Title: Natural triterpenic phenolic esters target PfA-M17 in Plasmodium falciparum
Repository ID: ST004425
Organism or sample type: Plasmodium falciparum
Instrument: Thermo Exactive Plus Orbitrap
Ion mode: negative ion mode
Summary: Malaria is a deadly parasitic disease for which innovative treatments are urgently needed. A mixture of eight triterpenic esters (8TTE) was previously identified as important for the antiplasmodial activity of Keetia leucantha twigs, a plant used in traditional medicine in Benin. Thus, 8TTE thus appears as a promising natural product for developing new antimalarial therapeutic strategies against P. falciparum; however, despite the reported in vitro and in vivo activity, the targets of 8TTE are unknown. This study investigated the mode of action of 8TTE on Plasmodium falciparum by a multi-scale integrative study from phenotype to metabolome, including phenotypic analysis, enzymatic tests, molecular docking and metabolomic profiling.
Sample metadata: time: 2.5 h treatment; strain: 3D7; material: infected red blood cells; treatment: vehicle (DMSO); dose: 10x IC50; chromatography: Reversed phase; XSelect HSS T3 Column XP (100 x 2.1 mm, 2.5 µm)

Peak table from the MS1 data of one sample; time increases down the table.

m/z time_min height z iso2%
256.227 18.12 7.9e5 1 -
386.253 18.12 7.3e5 - -
288.161 18.12 4.8e5 - -
511.409 18.13 4.0e6 1 -
262.120 18.13 7.4e5 1 37
475.277 18.14 3.6e6 1 -
443.311 18.14 1.9e6 1 -
308.147 18.14 1.5e6 1 -
424.089 18.14 1.2e6 1 -
513.353 18.14 7.1e5 - -
585.410 18.14 6.5e5 1 -
553.347 18.14 5.5e5 - -
594.446 18.14 4.6e5 - -
439.280 18.14 4.0e5 - -
636.493 18.14 3.9e5 1 -
473.321 18.15 3.4e6 - -
317.207 18.15 2.8e6 1 -
523.337 18.15 2.4e6 1 -
484.337 18.15 1.9e6 1 -
470.321 18.15 1.7e6 1 -
543.363 18.15 7.6e5 1 -
524.368 18.15 6.9e5 1 -
537.352 18.15 6.9e5 1 -
413.356 18.15 6.5e5 - -
493.326 18.15 5.5e5 - -
509.321 18.15 5.0e5 - -
436.218 18.15 4.8e5 - -
554.378 18.15 4.0e5 - -
331.171 18.16 6.8e5 - -
362.217 18.16 6.5e5 - -
441.296 18.16 5.9e5 1 -
472.289 18.16 5.4e5 1 -
482.358 18.16 5.1e5 1 -
282.243 18.17 1.1e6 1 -
451.316 18.18 1.1e6 1 -
576.400 18.18 4.8e5 1 -
284.186 18.19 2.8e6 1 -
434.301 18.19 2.3e6 1 -
310.165 18.19 1.2e6 1 -
303.191 18.19 9.5e5 1 -
538.384 18.19 5.9e5 1 -
526.347 18.19 3.8e5 - -
495.342 18.20 2.3e6 1 -
255.170 18.20 1.7e6 1 -
409.269 18.20 4.0e5 - -
411.321 18.21 6.1e5 - -
483.342 18.22 4.9e5 - -
441.332 18.22 4.1e6 1 3
356.279 18.22 1.1e6 1 -
370.258 18.22 9.6e5 1 -
499.446 18.22 9.3e5 1 -
384.274 18.22 6.5e5 - -
527.441 18.22 6.4e5 1 -
302.232 18.22 4.4e5 - -
315.191 18.22 3.9e5 - -
346.186 18.23 6.3e5 - -
304.175 18.24 3.9e6 1 -
260.149 18.24 1.3e6 1 -
555.326 18.24 8.1e5 1 -
443.347 18.24 5.8e5 - -
529.420 18.24 5.2e5 1 -
471.342 18.24 4.9e5 - -
352.248 18.25 3.2e6 1 -
468.342 18.25 1.3e6 1 -
497.358 18.25 1.1e6 1 -
383.290 18.25 9.1e5 1 -
412.269 18.25 6.7e5 - -
539.368 18.25 4.0e5 - -
439.316 18.26 2.2e6 1 -
301.212 18.26 1.5e6 1 -
328.284 18.26 1.1e6 1 -
421.306 18.27 3.0e6 1 -
526.420 18.27 1.8e6 1 -
284.149 18.27 1.3e6 1 -
286.237 18.27 1.2e6 1 -
425.337 18.27 8.6e5 1 -
593.378 18.27 8.5e5 1 -
340.284 18.27 6.9e5 - -
252.196 18.27 6.7e5 - -
354.264 18.27 5.5e5 - -
584.535 18.27 5.0e5 - -
538.347 18.27 4.5e5 - -
481.399 18.27 4.1e5 - -
298.237 18.27 3.9e5 - -
468.306 18.28 2.9e6 1 5
283.154 18.28 7.9e5 - -
453.368 18.28 4.7e5 1 -
327.264 18.28 4.4e5 - -
566.451 18.29 6.0e5 1 -
369.274 18.29 5.5e5 - -
506.358 18.29 5.0e5 1 -
299.269 18.30 2.8e6 1 -
452.312 18.30 1.2e6 1 -
536.368 18.30 1.0e6 1 -
362.217 18.30 6.0e5 1 -
315.264 18.30 4.2e5 - -
510.425 18.30 4.0e5 1 -
436.316 18.31 5.0e5 1 -
520.374 18.31 3.9e5 1 -
399.357 18.32 2.0e6 1 -
293.186 18.32 6.7e5 1 -
428.311 18.33 2.0e6 1 -
399.321 18.33 1.6e6 1 -
339.300 18.33 4.3e5 - -
262.180 18.33 3.8e5 - -
251.175 18.34 3.1e6 1 -
453.441 18.35 1.1e6 1 -
299.197 18.35 7.6e5 - -
276.180 18.35 3.9e5 - -
296.222 18.36 1.7e6 1 -
335.209 18.36 9.9e5 1 33
556.358 18.36 6.9e5 1 -
584.498 18.36 4.0e5 1 -
509.321 18.37 8.1e5 1 -
481.326 18.37 1.6e6 1 -
387.285 18.37 7.9e5 - -
528.400 18.37 5.8e5 1 -
523.337 18.38 2.2e6 1 -
469.326 18.38 2.0e6 1 -
311.196 18.39 2.1e6 1 -
596.426 18.39 4.8e5 1 -
470.311 18.39 4.8e5 1 -
471.342 18.39 4.4e5 1 -
612.420 18.39 3.9e5 1 -
527.368 18.40 2.2e6 1 -
454.280 18.40 1.7e6 1 -
456.295 18.40 1.5e6 1 -
595.394 18.40 1.3e6 1 -
526.337 18.40 1.2e6 1 -
458.311 18.40 3.9e5 - -
525.352 18.41 4.1e6 1 4
528.352 18.41 3.7e6 1 5
598.441 18.41 2.3e6 1 -
529.384 18.41 1.3e6 1 -
541.384 18.41 1.0e6 - -
541.347 18.41 6.3e5 1 -
553.384 18.41 6.0e5 1 -
261.196 18.41 5.4e5 - -
472.326 18.41 5.3e5 - -
542.379 18.41 4.6e5 1 -
459.295 18.41 4.2e5 - -
545.379 18.43 5.0e5 1 -
334.178 18.44 8.5e5 - -
269.087 18.44 4.8e5 - -
266.139 18.45 2.1e6 1 -
269.194 18.45 8.9e5 - -
298.273 18.46 4.1e6 1 -
601.405 18.46 7.1e5 1 -
294.243 18.46 7.1e5 - -
401.337 18.46 7.1e5 1 -
368.315 18.46 5.4e5 - -
286.201 18.47 3.5e6 1 -
318.190 18.47 5.3e5 - -
367.295 18.48 1.7e6 1 -
353.280 18.49 1.4e6 1 -
283.238 18.49 9.0e5 1 -
411.321 18.49 8.1e5 - -
485.321 18.49 5.2e5 - -
319.214 18.49 4.8e5 - -
332.222 18.50 4.7e5 - -
356.206 18.51 3.5e6 1 -
510.389 18.51 2.3e6 1 -
581.415 18.51 1.7e6 1 -
551.368 18.51 1.2e6 1 -
492.331 18.51 1.1e6 1 -
326.213 18.51 1.0e6 1 -
493.363 18.51 8.5e5 1 -
285.181 18.51 8.1e5 - -
551.404 18.51 4.8e5 - -
636.493 18.51 4.8e5 1 -
510.342 18.51 4.6e5 - -
256.191 18.51 4.5e5 - -
547.409 18.52 3.4e6 1 6
511.373 18.52 2.3e6 1 -
567.472 18.52 2.2e6 1 -
573.405 18.53 3.2e6 1 7
370.258 18.53 2.1e6 1 -
583.430 18.53 2.1e6 1 -
318.183 18.53 2.1e6 1 32
565.420 18.53 1.6e6 1 -
572.409 18.53 8.1e5 - -
583.467 18.53 6.5e5 1 -
253.167 18.53 5.9e5 - -
535.373 18.53 3.9e5 - -
523.373 18.54 3.4e6 1 -
539.368 18.54 1.3e6 1 -
331.238 18.54 5.2e5 1 -
337.285 18.55 8.5e5 1 -
426.321 18.55 7.3e5 1 -
537.389 18.55 3.8e5 - -
266.175 18.56 3.5e6 1 -
294.206 18.57 1.2e6 1 -
252.196 18.58 1.1e6 1 -
292.154 18.58 4.7e5 - -
362.217 18.59 1.3e6 1 -
525.389 18.60 3.2e6 1 -
529.347 18.60 1.3e6 1 -
362.196 18.60 5.0e5 - -
269.186 18.61 1.5e6 1 -
559.394 18.61 1.3e6 1 -
369.274 18.61 1.2e6 1 -
267.159 18.61 1.1e6 - -
485.358 18.61 8.8e5 1 -
542.415 18.61 8.3e5 1 -
299.149 18.61 6.5e5 - -
495.379 18.61 5.4e5 - -
352.188 18.61 5.3e5 - -
512.405 18.61 4.4e5 - -
338.173 18.61 4.3e5 - -
526.337 18.61 4.0e5 - -
545.379 18.62 1.9e6 1 -
471.342 18.62 1.6e6 1 -
365.243 18.62 1.3e6 1 -
299.196 18.62 9.7e5 - -
401.300 18.62 6.5e5 - -
512.368 18.62 6.2e5 - -
269.222 18.62 5.9e5 - -
517.384 18.62 4.9e5 - -
522.353 18.62 4.5e5 - -
527.441 18.62 4.1e5 - -
543.399 18.62 4.1e5 - -
348.199 18.62 3.9e5 - -
267.170 18.62 3.8e5 - -
284.186 18.63 3.9e6 1 -
312.217 18.63 3.6e6 1 -
284.149 18.63 3.5e6 1 -
455.347 18.63 3.3e6 1 -
304.192 18.63 2.5e6 1 -
264.159 18.63 9.9e5 - -
313.184 18.63 6.4e5 - -
389.243 18.63 3.9e5 - -
469.363 18.64 1.3e6 1 -
497.431 18.64 1.3e6 1 -
305.186 18.64 7.9e5 - -
292.191 18.64 7.2e5 - -
409.342 18.64 7.1e5 - -
269.138 18.64 4.5e5 - -
527.404 18.64 4.0e5 - -
413.300 18.65 1.1e6 1 -
456.295 18.65 1.1e6 1 -
260.164 18.65 4.4e5 - -
334.222 18.66 4.0e6 1 -
252.159 18.66 2.2e6 1 -
475.337 18.66 1.1e6 1 -
457.399 18.66 1.0e6 1 -
589.477 18.66 9.9e5 - -
331.223 18.66 8.0e5 - -
501.353 18.66 7.9e5 1 -
251.175 18.66 6.3e5 - -
390.284 18.66 6.2e5 - -
459.306 18.66 4.1e5 - -
470.394 18.66 3.9e5 - -
474.353 18.66 2.7e6 1 -
328.175 18.66 1.5e6 1 -
292.176 18.66 1.4e6 1 -
294.217 18.66 1.3e6 - -
291.170 18.66 1.0e6 - -
434.310 18.66 9.0e5 - -
374.253 18.66 6.9e5 - -
462.306 18.66 6.0e5 - -
547.431 18.66 5.8e5 - -
529.384 18.66 5.5e5 - -
474.306 18.66 5.3e5 - -
619.451 18.66 5.3e5 - -
406.279 18.66 5.3e5 - -
250.144 18.66 4.7e5 - -
251.139 18.66 4.0e5 - -
282.147 18.67 4.1e6 1 33
283.202 18.67 4.7e5 - -
357.274 18.68 1.9e6 1 -
304.175 18.68 1.4e6 - -
457.327 18.68 7.6e5 - -
303.191 18.68 7.1e5 - -
396.274 18.68 6.5e5 - -
423.321 18.68 5.9e5 - -
255.159 18.68 4.8e5 - -
470.322 18.69 2.6e6 1 -
422.290 18.69 1.5e6 1 -
439.352 18.69 1.4e6 1 -
540.400 18.69 1.1e6 1 -
484.337 18.69 1.1e6 - -
515.368 18.69 9.3e5 1 -
386.253 18.69 8.8e5 - -
444.295 18.69 8.2e5 - -
464.311 18.69 6.4e5 - -
427.316 18.69 6.4e5 - -
556.394 18.69 6.0e5 - -
551.441 18.69 5.5e5 - -
476.321 18.69 5.5e5 - -
524.377 18.69 5.2e5 - -
268.227 18.69 4.9e5 - -
539.477 18.69 4.7e5 - -
528.372 18.69 4.6e5 - -
317.195 18.69 4.0e5 - -
408.274 18.69 3.8e5 - -
524.405 18.69 3.8e5 - -
481.326 18.70 3.9e6 1 -
352.248 18.70 3.5e6 1 -
346.222 18.70 3.5e6 1 -
424.305 18.70 3.0e6 1 -
426.321 18.70 2.2e6 1 -
428.300 18.70 2.1e6 1 -
467.311 18.70 1.8e6 1 -
469.326 18.70 1.7e6 1 37
531.399 18.70 1.7e6 1 -
382.258 18.70 1.7e6 1 -
305.172 18.70 1.3e6 - -
381.274 18.70 1.3e6 1 -
439.316 18.70 1.3e6 1 -
521.357 18.70 1.3e6 1 -
410.289 18.70 1.1e6 1 -
384.274 18.70 1.0e6 - -
451.316 18.70 1.0e6 - -
356.279 18.70 8.8e5 - -
483.342 18.70 7.5e5 - -
453.332 18.70 7.3e5 - -
438.284 18.70 7.1e5 - -
394.294 18.70 6.8e5 - -
254.211 18.70 6.6e5 - -
440.300 18.70 6.4e5 - -
545.451 18.70 5.8e5 - -
536.368 18.70 5.6e5 - -
436.305 18.70 5.1e5 - -
404.240 18.70 4.1e5 - -
384.310 18.70 4.0e5 - -
414.248 18.70 4.0e5 - -
519.342 18.71 3.0e6 1 -
557.378 18.71 2.5e6 1 -
306.134 18.71 2.0e6 - -
412.305 18.71 1.6e6 1 -
498.353 18.71 1.1e6 1 -
442.316 18.71 8.5e5 1 -
341.207 18.71 7.2e5 - -
346.183 18.71 6.7e5 - -
314.152 18.71 5.0e5 - -
463.352 18.71 4.5e5 - -
468.342 18.71 4.5e5 - -
458.311 18.72 2.2e6 1 -
297.170 18.72 1.8e6 1 -
399.285 18.72 1.5e6 1 -
315.180 18.72 7.0e5 - -
423.285 18.72 5.1e5 - -
537.352 18.73 3.6e6 1 -
257.186 18.73 3.2e6 1 -
383.290 18.73 2.4e6 1 -
441.332 18.73 2.0e6 1 -
346.239 18.73 8.1e5 - -
266.211 18.73 7.6e5 - -
505.327 18.73 7.4e5 - -
482.358 18.73 7.4e5 1 -
253.143 18.73 7.1e5 - -
328.248 18.73 6.2e5 - -
382.306 18.73 5.9e5 - -
398.253 18.73 5.4e5 - -
350.232 18.73 5.2e5 - -
613.404 18.74 2.4e6 1 -
575.368 18.74 1.9e6 1 -
554.378 18.74 1.7e6 1 -
402.210 18.74 1.2e6 - -
538.384 18.74 1.1e6 1 -
358.203 18.74 1.0e6 1 -
577.384 18.74 8.0e5 - -
581.378 18.74 5.5e5 - -
594.410 18.74 5.1e5 - -
472.149 18.74 4.6e5 - -
571.394 18.74 4.6e5 - -
599.389 18.74 4.3e5 - -
579.399 18.75 1.2e6 1 -
610.404 18.75 9.6e5 1 -
592.394 18.75 5.7e5 - -
401.213 18.75 5.6e5 - -
551.368 18.75 5.6e5 - -
568.394 18.75 4.8e5 - -
567.363 18.75 4.6e5 - -
301.212 18.76 3.2e6 1 -
596.426 18.76 1.5e6 1 -
607.394 18.76 8.4e5 1 -
279.159 18.76 5.5e5 - -
328.284 18.77 3.9e6 1 -
597.410 18.77 1.2e6 1 -
325.212 18.77 1.0e6 - -
271.202 18.77 9.4e5 - -
283.173 18.77 6.0e5 - -
452.300 18.77 4.6e5 - -
370.222 18.78 1.4e6 1 -
580.431 18.78 6.7e5 1 -
390.284 18.78 6.3e5 1 -
290.196 18.78 6.2e5 - -
400.305 18.78 4.5e5 - -
383.254 18.79 3.2e6 1 -
425.337 18.79 2.2e6 1 -
318.227 18.79 6.3e5 - -
319.214 18.79 6.2e5 - -
321.217 18.79 5.2e5 - -
626.399 18.79 4.3e5 - -
283.238 18.80 1.1e6 1 -
329.189 18.80 5.2e5 - -
329.207 18.80 1.7e6 1 -
255.170 18.80 8.4e5 - -
380.206 18.81 7.0e5 - -
